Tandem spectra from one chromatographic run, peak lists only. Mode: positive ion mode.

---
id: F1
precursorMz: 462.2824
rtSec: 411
mzs: [135.080, 147.076, 162.127, 163.108, 177.091, 181.122, 187.037, 190.165, 194.064, 206.963, 208.133, 213.168, 217.050, 217.191, 223.093, 228.139, 230.107, 235.051, 239.181, 269.104, 291.101, 291.209, 310.115, 324.239, 350.156, 351.154, 360.965, 384.340, 389.151, 397.315, 401.203, 402.257, 405.348, 415.108, 436.278, 462.279]
intensities: [15, 19, 20, 12, 12, 57, 11, 28, 19, 21, 21, 21, 14, 13, 16, 13, 16, 16, 16, 18, 25, 13, 19, 18, 25, 11, 13, 12, 19, 15, 11, 14, 12, 11, 12, 100]

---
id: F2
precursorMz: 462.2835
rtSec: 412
mzs: [107.088, 123.127, 150.129, 159.081, 163.130, 173.056, 178.126, 181.120, 182.126, 190.122, 194.047, 208.137, 209.136, 216.098, 219.184, 226.149, 227.127, 230.112, 232.128, 234.088, 276.184, 284.281, 290.138, 302.102, 311.049, 332.117, 350.149, 350.180, 351.175, 399.291, 402.272, 403.262, 415.314, 419.200, 422.267, 462.283]
intensities: [12, 6, 16, 11, 6, 7, 9, 28, 9, 7, 4, 25, 5, 10, 9, 29, 9, 5, 9, 15, 9, 6, 17, 11, 10, 7, 27, 5, 7, 5, 18, 5, 5, 6, 7, 100]

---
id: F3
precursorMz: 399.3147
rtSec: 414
mzs: [115.958, 123.043, 131.079, 133.031, 133.965, 150.127, 159.965, 184.074, 193.009, 220.176, 221.102, 233.212, 237.167, 251.149, 279.250, 289.994, 302.151, 305.984, 308.262, 315.168, 339.274, 350.276, 397.232]
intensities: [70, 88, 44, 36, 34, 40, 37, 100, 35, 52, 44, 48, 37, 17, 43, 39, 29, 55, 27, 38, 53, 22, 25]

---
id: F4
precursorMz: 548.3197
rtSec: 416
mzs: [112.082, 129.054, 150.055, 188.143, 190.160, 190.927, 192.958, 194.149, 197.120, 207.148, 221.098, 234.140, 247.087, 247.128, 252.158, 266.260, 294.174, 304.230, 319.184, 343.200, 361.204, 367.037, 375.147, 376.185, 377.172, 436.159, 436.199, 437.292, 468.153, 488.302, 489.306, 528.467, 545.374, 546.389, 546.507, 548.320]
intensities: [19, 22, 20, 20, 18, 16, 13, 20, 13, 22, 18, 18, 14, 23, 28, 13, 14, 14, 16, 20, 22, 13, 15, 18, 21, 14, 25, 16, 13, 48, 24, 14, 14, 16, 18, 100]

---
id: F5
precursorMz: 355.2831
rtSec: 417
mzs: [113.075, 117.055, 131.085, 137.094, 147.116, 155.118, 186.101, 189.129, 193.099, 195.134, 200.130, 231.133, 262.921, 272.994, 285.196, 312.175, 313.184, 324.327, 332.218, 336.337, 338.215, 355.288]
intensities: [14, 14, 15, 15, 11, 11, 17, 14, 8, 5, 20, 7, 9, 10, 15, 15, 12, 9, 14, 9, 13, 100]

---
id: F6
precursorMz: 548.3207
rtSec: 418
mzs: [95.084, 133.065, 144.089, 173.048, 183.119, 190.163, 191.180, 207.137, 208.118, 216.133, 221.078, 234.148, 235.154, 244.115, 252.185, 253.136, 305.173, 312.183, 313.180, 315.143, 316.149, 334.248, 335.216, 364.348, 376.174, 377.186, 404.203, 486.325, 488.248, 488.297, 489.288, 489.333, 529.345, 546.317, 546.485, 548.320]
intensities: [11, 13, 10, 14, 15, 14, 12, 25, 13, 13, 13, 22, 23, 14, 10, 11, 11, 45, 10, 12, 23, 12, 22, 11, 38, 23, 11, 13, 16, 100, 17, 16, 12, 18, 24, 97]

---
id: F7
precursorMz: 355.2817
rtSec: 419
mzs: [97.026, 131.090, 136.108, 147.077, 157.099, 163.015, 175.124, 219.120, 220.112, 241.117, 253.168, 267.255, 315.118, 331.316, 355.284]
intensities: [7, 12, 11, 9, 7, 9, 7, 8, 9, 9, 8, 9, 6, 6, 100]

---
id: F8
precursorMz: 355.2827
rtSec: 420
mzs: [98.051, 114.088, 115.058, 137.098, 143.069, 155.109, 163.012, 164.102, 171.112, 183.122, 218.149, 220.129, 235.156, 258.057, 295.282, 298.183, 336.319, 338.360, 355.280]
intensities: [14, 15, 13, 12, 17, 13, 14, 32, 9, 10, 10, 8, 8, 6, 9, 14, 12, 12, 100]

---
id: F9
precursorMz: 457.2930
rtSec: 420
mzs: [95.076, 109.100, 147.112, 164.086, 173.092, 173.130, 175.140, 181.120, 183.120, 190.123, 192.098, 208.146, 209.112, 210.124, 215.142, 229.178, 233.226, 251.203, 256.097, 274.091, 323.064, 347.221, 348.156, 393.106, 415.481, 415.795, 421.343, 422.233, 437.347, 441.360, 455.286, 457.292]
intensities: [9, 6, 8, 10, 8, 8, 13, 14, 9, 51, 5, 9, 10, 7, 5, 6, 7, 6, 3, 9, 4, 5, 7, 6, 7, 3, 5, 7, 3, 5, 6, 100]

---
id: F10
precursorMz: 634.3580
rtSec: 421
mzs: [98.974, 123.115, 149.095, 157.103, 160.111, 181.120, 214.163, 215.154, 237.125, 238.975, 243.164, 260.165, 261.175, 278.185, 317.256, 317.912, 318.263, 320.178, 377.221, 388.174, 398.221, 400.722, 402.172, 402.198, 462.203, 477.187, 493.390, 514.327, 515.318, 516.331, 522.575, 567.313, 569.295, 574.335, 575.326, 634.362]
intensities: [14, 10, 9, 13, 11, 9, 10, 9, 8, 8, 8, 38, 10, 8, 8, 11, 11, 10, 10, 11, 13, 10, 9, 22, 8, 10, 12, 9, 12, 11, 10, 11, 10, 47, 16, 100]

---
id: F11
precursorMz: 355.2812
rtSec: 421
mzs: [109.106, 119.085, 155.105, 163.153, 171.120, 183.100, 211.063, 221.103, 229.197, 269.234, 283.159, 295.289, 308.189, 324.882, 325.202, 353.280, 355.280]
intensities: [11, 18, 25, 11, 12, 21, 11, 6, 14, 5, 11, 17, 11, 12, 9, 7, 100]

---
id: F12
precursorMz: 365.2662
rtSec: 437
mzs: [115.053, 117.070, 117.110, 125.059, 161.013, 185.132, 189.056, 197.120, 218.151, 231.113, 232.122, 248.851, 256.301, 295.247, 311.193, 325.213, 359.202, 363.270, 365.270]
intensities: [3, 32, 12, 7, 10, 8, 8, 11, 6, 8, 4, 4, 5, 7, 5, 9, 7, 9, 100]

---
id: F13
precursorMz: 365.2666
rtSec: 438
mzs: [95.085, 115.060, 117.072, 128.067, 131.049, 156.171, 179.003, 184.072, 185.069, 192.002, 193.055, 196.167, 213.080, 231.090, 246.114, 247.130, 256.292, 282.236, 284.295, 313.040, 325.216, 365.267]
intensities: [12, 12, 13, 7, 34, 9, 12, 7, 3, 8, 6, 12, 9, 6, 14, 12, 6, 5, 11, 11, 8, 100]

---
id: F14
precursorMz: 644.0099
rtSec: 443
mzs: [113.000, 115.057, 122.100, 129.020, 133.104, 143.083, 157.094, 179.184, 205.083, 207.137, 229.152, 235.100, 237.096, 244.115, 251.014, 313.214, 319.112, 325.237, 329.083, 332.262, 333.241, 333.364, 334.241, 358.149, 363.298, 418.141, 441.281, 461.346, 499.277, 509.271, 515.250, 627.229, 641.396, 642.373, 642.403, 644.007]
intensities: [8, 8, 6, 7, 5, 7, 4, 5, 5, 5, 5, 5, 5, 5, 5, 5, 4, 7, 6, 5, 100, 5, 38, 5, 5, 4, 5, 5, 6, 5, 4, 5, 8, 5, 4, 7]

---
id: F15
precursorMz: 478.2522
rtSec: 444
mzs: [115.055, 117.069, 118.075, 123.044, 127.089, 130.059, 140.068, 158.962, 167.051, 168.065, 168.131, 170.178, 207.125, 229.019, 230.099, 231.097, 233.094, 238.076, 244.111, 245.126, 246.125, 247.134, 256.115, 257.117, 258.133, 270.135, 292.224, 307.253, 350.141, 356.148, 361.191, 362.189, 365.258, 386.182, 405.713, 478.252]
intensities: [1, 12, 1, 1, 1, 1, 3, 1, 1, 2, 1, 1, 1, 1, 3, 1, 1, 1, 9, 3, 5, 2, 1, 2, 1, 1, 1, 1, 1, 1, 1, 3, 1, 1, 1, 100]

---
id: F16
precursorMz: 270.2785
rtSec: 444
mzs: [116.107, 135.080, 145.100, 197.092, 198.103, 254.269, 270.276]
intensities: [16, 11, 10, 9, 8, 7, 100]

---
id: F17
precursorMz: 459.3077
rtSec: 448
mzs: [121.104, 123.120, 123.877, 130.026, 138.134, 139.073, 147.114, 173.993, 176.157, 178.098, 189.170, 191.112, 192.180, 193.121, 201.170, 213.162, 215.182, 220.183, 241.108, 243.137, 246.014, 264.086, 277.212, 302.998, 315.087, 358.894, 379.341, 397.221, 419.272, 421.348, 438.243, 457.341, 459.306]
intensities: [5, 6, 3, 6, 4, 6, 5, 5, 6, 4, 10, 3, 5, 4, 4, 3, 5, 3, 4, 3, 4, 5, 2, 4, 2, 2, 4, 3, 4, 3, 3, 6, 100]

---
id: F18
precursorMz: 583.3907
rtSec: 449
mzs: [117.091, 131.084, 161.107, 179.073, 183.060, 195.094, 198.145, 211.105, 238.063, 252.137, 257.174, 277.216, 283.069, 293.215, 300.285, 303.118, 387.293, 390.248, 391.181, 391.273, 428.361, 435.147, 447.293, 469.402, 484.383, 487.322, 503.048, 505.334, 511.468, 512.387, 558.031, 569.438, 581.283, 581.327, 581.443, 583.391]
intensities: [6, 5, 4, 6, 4, 4, 5, 4, 4, 6, 3, 4, 4, 4, 6, 5, 5, 6, 4, 4, 4, 4, 6, 4, 4, 4, 5, 6, 4, 4, 12, 5, 5, 15, 4, 100]

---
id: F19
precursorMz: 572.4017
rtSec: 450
mzs: [97.069, 121.101, 123.118, 125.056, 175.134, 187.036, 207.101, 227.118, 233.173, 237.111, 291.199, 313.250, 319.219, 329.190, 331.162, 331.208, 336.134, 347.213, 371.260, 389.252, 400.242, 429.262, 441.215, 447.292, 448.297, 453.319, 457.413, 505.335, 506.332, 507.345, 539.426, 561.341, 563.367, 564.352, 569.478, 570.378]
intensities: [17, 13, 14, 13, 13, 13, 13, 12, 15, 15, 12, 17, 19, 13, 16, 14, 14, 12, 27, 36, 13, 13, 12, 100, 13, 14, 16, 62, 16, 15, 13, 20, 29, 13, 12, 25]

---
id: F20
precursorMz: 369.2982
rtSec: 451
mzs: [131.091, 132.087, 189.092, 216.141, 219.201, 223.102, 233.062, 267.000, 285.293, 310.920, 324.317, 329.202, 350.198, 369.296]
intensities: [7, 7, 9, 8, 11, 10, 3, 6, 14, 13, 4, 7, 7, 100]

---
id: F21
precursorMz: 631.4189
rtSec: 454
mzs: [117.069, 119.083, 171.096, 176.870, 189.160, 190.090, 191.071, 211.156, 215.166, 217.111, 233.154, 236.101, 236.144, 243.912, 249.123, 268.232, 281.161, 308.155, 309.168, 325.350, 355.109, 389.306, 390.240, 390.301, 395.338, 411.361, 418.301, 476.324, 489.849, 494.350, 499.289, 541.405, 575.252, 575.393, 579.304, 631.422]
intensities: [3, 3, 2, 2, 2, 2, 2, 4, 2, 2, 2, 2, 2, 3, 2, 2, 2, 2, 2, 2, 2, 2, 2, 2, 5, 3, 3, 2, 2, 2, 2, 2, 2, 2, 2, 100]

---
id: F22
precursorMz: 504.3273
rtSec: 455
mzs: [107.073, 109.067, 129.071, 145.106, 149.044, 149.094, 158.997, 160.966, 161.098, 162.064, 165.073, 177.085, 181.120, 190.127, 197.089, 208.131, 215.104, 218.128, 223.146, 234.113, 236.128, 237.130, 241.034, 251.139, 276.112, 287.011, 319.194, 334.121, 385.151, 390.243, 392.197, 444.303, 501.335, 502.243, 502.310, 504.324]
intensities: [12, 14, 14, 14, 17, 11, 14, 13, 10, 12, 13, 15, 35, 15, 17, 32, 16, 10, 15, 12, 37, 17, 10, 14, 15, 10, 13, 20, 10, 10, 33, 19, 14, 14, 12, 100]

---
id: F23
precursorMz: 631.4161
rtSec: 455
mzs: [109.099, 173.133, 182.158, 184.074, 187.146, 203.052, 205.045, 205.139, 217.090, 249.148, 249.913, 259.069, 260.112, 266.117, 274.087, 295.082, 303.194, 317.213, 327.297, 335.215, 379.204, 448.958, 451.320, 481.300, 500.290, 536.409, 545.338, 550.375, 552.147, 558.321, 562.913, 572.407, 576.415, 629.270, 629.367, 631.415]
intensities: [6, 5, 5, 6, 7, 7, 6, 5, 6, 6, 7, 6, 6, 7, 6, 8, 7, 6, 5, 6, 5, 6, 8, 6, 5, 7, 6, 6, 7, 11, 6, 6, 9, 7, 14, 100]

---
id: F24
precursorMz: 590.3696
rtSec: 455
mzs: [95.085, 123.116, 138.096, 157.101, 159.119, 165.088, 173.092, 205.088, 207.132, 214.125, 216.094, 219.121, 219.195, 221.083, 234.147, 239.183, 241.206, 253.160, 263.091, 280.165, 281.160, 284.155, 303.153, 323.199, 355.195, 366.300, 395.106, 412.348, 418.209, 437.287, 468.314, 474.272, 478.240, 530.342, 531.350, 590.363]
intensities: [18, 18, 24, 18, 20, 19, 16, 20, 29, 17, 35, 16, 20, 25, 76, 19, 15, 15, 17, 31, 37, 20, 18, 20, 22, 19, 17, 16, 39, 15, 18, 22, 23, 93, 20, 100]

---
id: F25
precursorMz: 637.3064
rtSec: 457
mzs: [119.085, 163.120, 199.068, 217.191, 223.134, 234.128, 282.130, 306.171, 337.023, 370.248, 393.088, 394.093, 469.113, 479.268, 525.141, 525.185, 526.177, 534.221, 537.247, 538.195, 547.197, 547.238, 550.230, 550.264, 551.254, 552.268, 553.267, 562.250, 564.263, 579.245, 581.241, 582.252, 590.348, 607.261, 635.370, 637.304]
intensities: [10, 13, 10, 12, 10, 11, 16, 10, 40, 12, 23, 14, 14, 12, 13, 81, 14, 11, 20, 10, 12, 16, 19, 16, 11, 100, 23, 11, 12, 15, 88, 22, 10, 16, 12, 22]

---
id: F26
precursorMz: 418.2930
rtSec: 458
mzs: [119.081, 139.038, 166.096, 183.068, 223.108, 241.185, 273.217, 306.166, 307.163, 315.303, 329.819, 333.190, 362.154, 362.219, 362.334, 387.111, 416.159, 416.425, 418.290]
intensities: [6, 5, 9, 8, 7, 10, 5, 19, 7, 6, 2, 6, 4, 5, 6, 5, 5, 6, 100]

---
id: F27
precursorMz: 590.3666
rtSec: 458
mzs: [137.054, 149.096, 175.128, 180.153, 191.131, 234.145, 236.171, 262.148, 280.145, 281.142, 289.185, 302.135, 307.221, 419.231, 447.223, 451.231, 460.226, 461.208, 473.216, 478.233, 487.263, 491.233, 505.229, 528.322, 530.343, 531.341, 533.202, 533.256, 534.209, 534.255, 551.244, 564.241, 565.263, 575.264, 588.395, 590.368]
intensities: [7, 7, 11, 6, 6, 15, 7, 9, 9, 14, 6, 7, 7, 9, 13, 8, 20, 8, 8, 8, 8, 8, 18, 9, 13, 11, 13, 100, 11, 15, 7, 13, 13, 8, 7, 51]

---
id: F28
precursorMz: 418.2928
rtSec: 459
mzs: [102.892, 112.932, 117.067, 123.117, 135.123, 143.087, 151.114, 163.116, 164.043, 164.117, 177.126, 178.122, 187.082, 206.116, 207.114, 216.107, 233.154, 237.221, 248.093, 248.167, 306.169, 307.158, 308.178, 308.292, 360.071, 364.087, 376.277, 380.284, 402.357, 418.291]
intensities: [2, 4, 2, 5, 4, 5, 5, 6, 4, 4, 5, 5, 10, 6, 5, 5, 6, 4, 4, 6, 22, 4, 3, 5, 3, 3, 4, 6, 3, 100]

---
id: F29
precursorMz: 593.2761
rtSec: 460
mzs: [107.087, 150.132, 168.096, 173.149, 175.075, 200.956, 216.103, 216.143, 217.150, 218.158, 226.114, 233.187, 234.150, 235.150, 244.141, 262.143, 280.158, 298.186, 340.143, 355.239, 418.211, 418.242, 461.232, 462.251, 493.265, 530.343, 531.341, 531.383, 533.257, 534.258, 547.302, 565.224, 590.363, 591.373, 591.440, 593.273]
intensities: [5, 9, 5, 5, 5, 5, 4, 8, 6, 6, 4, 4, 4, 7, 4, 11, 10, 5, 4, 4, 4, 9, 4, 4, 6, 21, 11, 10, 31, 12, 4, 5, 56, 19, 6, 100]

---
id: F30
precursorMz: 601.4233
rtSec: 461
mzs: [100.088, 117.091, 157.100, 173.101, 179.106, 186.121, 190.055, 234.185, 238.113, 239.133, 273.168, 281.101, 294.248, 314.278, 331.206, 333.141, 353.208, 353.328, 371.236, 389.254, 389.725, 409.271, 424.295, 447.289, 448.300, 449.294, 487.328, 492.280, 505.342, 506.328, 507.338, 543.388, 563.374, 581.994, 599.349, 599.429]
intensities: [37, 32, 33, 27, 32, 25, 35, 35, 32, 35, 26, 25, 30, 25, 58, 25, 29, 32, 39, 65, 35, 75, 31, 51, 41, 40, 33, 27, 100, 40, 26, 28, 28, 26, 28, 26]

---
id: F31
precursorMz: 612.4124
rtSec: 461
mzs: [95.074, 97.104, 133.083, 174.074, 175.088, 175.138, 178.167, 187.057, 189.093, 203.055, 227.143, 233.173, 244.110, 249.196, 249.269, 251.161, 291.126, 313.297, 315.196, 349.259, 362.070, 367.154, 392.256, 429.266, 447.291, 505.331, 563.369, 564.478, 594.301, 594.381, 607.956, 609.273, 609.420, 610.253, 610.398, 612.417]
intensities: [6, 4, 3, 4, 5, 5, 4, 4, 4, 4, 5, 4, 4, 4, 5, 4, 3, 4, 6, 5, 3, 4, 4, 5, 4, 4, 8, 4, 7, 9, 4, 11, 6, 4, 4, 100]

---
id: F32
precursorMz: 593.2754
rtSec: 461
mzs: [115.074, 125.129, 158.967, 162.049, 199.001, 200.146, 203.015, 216.137, 219.133, 219.159, 219.206, 234.146, 244.138, 245.125, 250.149, 281.123, 298.173, 319.243, 331.189, 359.208, 412.370, 418.216, 418.251, 431.199, 440.982, 461.225, 471.317, 478.237, 481.314, 530.353, 532.378, 533.244, 565.289, 590.371, 591.369, 593.283]
intensities: [7, 5, 5, 5, 5, 7, 7, 14, 6, 6, 5, 11, 6, 9, 6, 6, 5, 5, 8, 5, 6, 9, 6, 5, 6, 7, 7, 7, 5, 18, 5, 18, 6, 44, 36, 100]

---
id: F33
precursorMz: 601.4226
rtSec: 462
mzs: [101.094, 133.102, 157.121, 175.131, 184.883, 193.051, 211.091, 225.182, 233.174, 237.109, 239.091, 257.106, 273.167, 279.213, 331.143, 331.202, 333.150, 389.215, 389.253, 391.124, 411.362, 437.275, 445.299, 447.298, 491.280, 504.328, 505.336, 506.346, 523.455, 543.375, 558.006, 562.358, 563.374, 564.420, 598.443, 599.433]
intensities: [21, 27, 43, 43, 24, 26, 29, 22, 89, 24, 35, 30, 22, 22, 20, 48, 21, 33, 100, 20, 30, 20, 48, 76, 20, 24, 73, 22, 25, 28, 22, 20, 38, 29, 25, 28]

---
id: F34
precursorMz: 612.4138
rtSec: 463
mzs: [105.068, 117.093, 125.131, 136.125, 184.070, 196.857, 200.093, 203.181, 228.090, 234.177, 239.010, 253.102, 292.985, 300.188, 305.254, 315.205, 327.241, 381.249, 404.188, 433.305, 449.329, 450.241, 473.252, 482.327, 507.361, 511.335, 530.052, 541.310, 549.241, 608.879, 609.253, 609.361, 609.433, 610.285, 610.379, 612.414]
intensities: [4, 4, 7, 4, 4, 4, 5, 3, 4, 4, 4, 3, 3, 4, 3, 4, 3, 3, 3, 3, 3, 3, 5, 4, 4, 4, 4, 3, 8, 4, 4, 6, 3, 5, 3, 100]

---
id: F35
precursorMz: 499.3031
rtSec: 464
mzs: [107.050, 119.069, 143.081, 145.098, 173.131, 217.107, 234.112, 245.107, 247.153, 254.195, 270.083, 290.192, 297.798, 313.210, 320.240, 335.160, 335.218, 335.284, 336.244, 387.229, 389.224, 411.361, 417.332, 424.330, 442.298, 443.806, 455.342, 483.351, 484.352, 489.311, 495.895, 496.216, 496.270, 497.322, 497.372, 499.306]
intensities: [2, 2, 2, 1, 1, 2, 2, 1, 1, 2, 2, 2, 2, 1, 2, 2, 15, 3, 1, 2, 1, 1, 1, 1, 1, 2, 1, 4, 1, 2, 1, 1, 2, 2, 2, 100]

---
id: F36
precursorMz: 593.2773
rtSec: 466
mzs: [104.109, 106.067, 115.076, 131.043, 153.095, 176.060, 201.128, 203.107, 210.078, 227.130, 237.057, 241.155, 244.102, 281.139, 288.120, 295.153, 295.197, 296.199, 340.180, 420.204, 443.207, 460.214, 461.231, 505.225, 514.235, 531.234, 532.238, 533.256, 534.253, 535.265, 547.281, 565.296, 578.263, 591.259, 591.363, 593.275]
intensities: [5, 4, 4, 4, 4, 4, 4, 5, 4, 5, 4, 4, 4, 7, 4, 5, 4, 4, 4, 4, 4, 6, 5, 7, 4, 5, 8, 41, 11, 6, 5, 4, 5, 75, 6, 100]

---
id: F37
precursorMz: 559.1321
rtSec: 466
mzs: [111.052, 119.089, 145.029, 151.111, 151.928, 167.144, 177.090, 192.112, 194.047, 225.025, 225.058, 230.951, 248.154, 249.165, 251.129, 254.141, 287.004, 287.143, 301.061, 301.211, 302.033, 329.694, 332.174, 358.074, 362.113, 373.089, 373.311, 397.109, 447.818, 519.299, 520.289, 523.410, 525.263, 539.234, 557.292, 559.132]
intensities: [11, 8, 9, 7, 6, 10, 7, 7, 6, 5, 6, 6, 7, 6, 5, 6, 9, 5, 6, 5, 6, 6, 6, 24, 7, 6, 6, 7, 5, 5, 9, 5, 5, 8, 5, 100]

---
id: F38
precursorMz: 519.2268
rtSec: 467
mzs: [109.064, 121.104, 190.053, 191.108, 205.138, 206.115, 216.057, 228.127, 247.107, 248.152, 266.987, 275.168, 276.164, 278.114, 304.177, 337.249, 346.197, 347.292, 349.192, 402.152, 405.160, 405.231, 407.242, 416.266, 443.264, 445.334, 457.314, 461.316, 473.405, 477.353, 480.355, 481.304, 516.397, 517.359, 517.508, 519.228]
intensities: [21, 15, 19, 19, 16, 10, 9, 12, 11, 10, 11, 12, 11, 12, 13, 12, 9, 15, 13, 10, 12, 29, 10, 8, 11, 6, 17, 10, 11, 9, 13, 9, 19, 40, 11, 100]

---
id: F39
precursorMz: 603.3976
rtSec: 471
mzs: [107.087, 112.084, 119.078, 124.121, 198.047, 206.082, 223.146, 226.105, 233.077, 242.104, 247.029, 247.124, 279.204, 286.026, 303.167, 346.196, 362.190, 379.265, 387.250, 389.203, 407.218, 409.277, 411.355, 417.186, 417.212, 431.218, 457.308, 471.276, 489.375, 492.275, 502.429, 514.718, 543.384, 584.239, 601.490, 603.397]
intensities: [8, 13, 7, 7, 10, 9, 20, 7, 7, 9, 7, 6, 8, 8, 7, 7, 9, 7, 9, 28, 10, 9, 14, 7, 7, 9, 8, 8, 7, 8, 7, 7, 31, 9, 8, 100]

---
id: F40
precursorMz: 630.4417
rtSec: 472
mzs: [105.034, 117.092, 119.075, 135.083, 138.066, 157.121, 175.114, 175.134, 177.057, 197.116, 218.129, 244.983, 246.147, 265.113, 305.074, 313.193, 313.224, 331.212, 335.264, 337.193, 373.178, 389.254, 445.277, 447.290, 450.275, 453.192, 467.362, 505.339, 507.280, 520.295, 533.372, 570.413, 572.391, 609.445, 621.414, 622.440]
intensities: [33, 39, 35, 32, 31, 55, 35, 92, 29, 35, 36, 40, 28, 31, 36, 73, 33, 48, 32, 34, 29, 70, 29, 100, 28, 30, 42, 37, 34, 33, 32, 30, 42, 27, 67, 47]

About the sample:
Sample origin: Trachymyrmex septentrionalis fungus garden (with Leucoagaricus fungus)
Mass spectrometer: maXis
Study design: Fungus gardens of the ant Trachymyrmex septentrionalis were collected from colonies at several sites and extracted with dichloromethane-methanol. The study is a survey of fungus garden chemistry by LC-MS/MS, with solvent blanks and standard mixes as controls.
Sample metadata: material: fungus garden; health: healthy; method: UPLC C18 reversed phase, maXis Q-TOF, ESI positive; extract: dichloromethane-methanol 2:1; latitude and longitude as deposited: 40.89 N, 72.82 W; setting: New York (colony collection site)
Title: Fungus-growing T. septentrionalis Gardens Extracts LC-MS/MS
